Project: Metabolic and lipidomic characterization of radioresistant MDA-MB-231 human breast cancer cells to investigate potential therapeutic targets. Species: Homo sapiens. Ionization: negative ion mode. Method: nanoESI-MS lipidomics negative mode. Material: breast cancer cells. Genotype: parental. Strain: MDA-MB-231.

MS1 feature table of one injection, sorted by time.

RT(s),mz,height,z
79,539.7,2.2e3,-
79,807.8,4.9e3,-
79,592.2,4.9e3,1
79,883.5,2.5e3,-
79,599.9,2.4e3,-
79,764.6,2.3e3,-
79,583.3,4.8e3,-
79,886.7,4.4e3,-
79,582.0,3.8e3,-
79,758.2,3.6e3,-
79,762.1,2.2e3,-
79,810.7,2.2e3,-
79,777.5,2.2e3,-
79,722.4,2.1e3,1
79,616.4,3.7e3,-
79,718.7,3.3e3,1
79,576.3,2.8e3,-
79,631.3,2.1e3,-
79,583.9,4.9e3,-
79,560.0,3.5e3,-
79,533.1,2.6e3,-
79,757.7,2.6e3,-
80,578.5,4.4e3,-
80,784.9,4.1e3,-
80,592.4,3.5e3,-
80,864.6,2.8e3,-
80,1066.9,2.5e3,-
80,641.2,2.5e3,-
80,1068.8,2.4e3,-
80,649.1,2.0e3,-
80,808.5,4.1e3,-
80,810.5,3.1e3,-
80,626.2,2.4e3,-
80,835.0,2.4e3,-
80,549.9,2.3e3,-
80,1063.8,2.1e3,-
80,565.8,5.1e3,-
80,612.2,4.3e3,-
80,550.2,4.0e3,-
80,552.2,3.3e3,-
80,617.0,2.9e3,-
80,557.5,2.7e3,-
80,776.3,2.1e3,-
80,812.9,2.0e3,1
80,611.1,5.2e3,-
80,597.1,2.9e3,-
80,630.9,2.6e3,-
80,511.2,4.5e3,-
80,831.9,2.6e3,-
80,790.5,4.1e3,1
80,556.4,2.7e3,-
80,775.6,2.7e3,-
80,865.6,2.3e3,-
80,862.6,2.2e3,-
80,648.3,2.1e3,-
80,534.5,5.1e3,-
80,611.3,4.6e3,-
80,610.0,4.2e3,-
80,591.1,3.3e3,-
80,579.1,3.1e3,-
80,510.3,3.0e3,-
80,640.2,2.3e3,-
80,1065.9,2.2e3,-
80,655.1,2.1e3,-
81,761.4,4.9e3,-
81,748.7,4.7e3,-
81,616.0,4.2e3,-
81,805.6,3.4e3,-
81,812.5,2.5e3,-
81,507.1,2.3e3,-
81,1012.6,2.0e3,-
81,804.4,1.9e3,-
81,568.1,4.9e3,1
81,509.4,4.4e3,-
81,612.9,3.9e3,-
81,552.3,2.5e3,-
81,649.2,2.2e3,-
81,791.4,1.9e3,-
81,610.4,4.7e3,-
81,633.0,2.5e3,-
81,606.1,2.5e3,-
81,608.0,5.0e3,-
81,539.1,4.9e3,1
81,592.1,4.8e3,-
81,747.3,3.1e3,-
81,591.3,2.9e3,-
81,631.3,2.4e3,-
81,548.9,2.3e3,-
81,623.0,2.1e3,-
81,766.6,2.1e3,-
81,1067.3,2.1e3,1
81,523.2,2.0e3,-
81,859.6,1.9e3,-
81,638.2,1.9e3,-
81,595.1,5.0e3,-
81,582.2,4.1e3,-
81,861.8,2.9e3,-
81,637.0,2.4e3,-
81,534.0,2.4e3,-
81,632.8,2.3e3,-
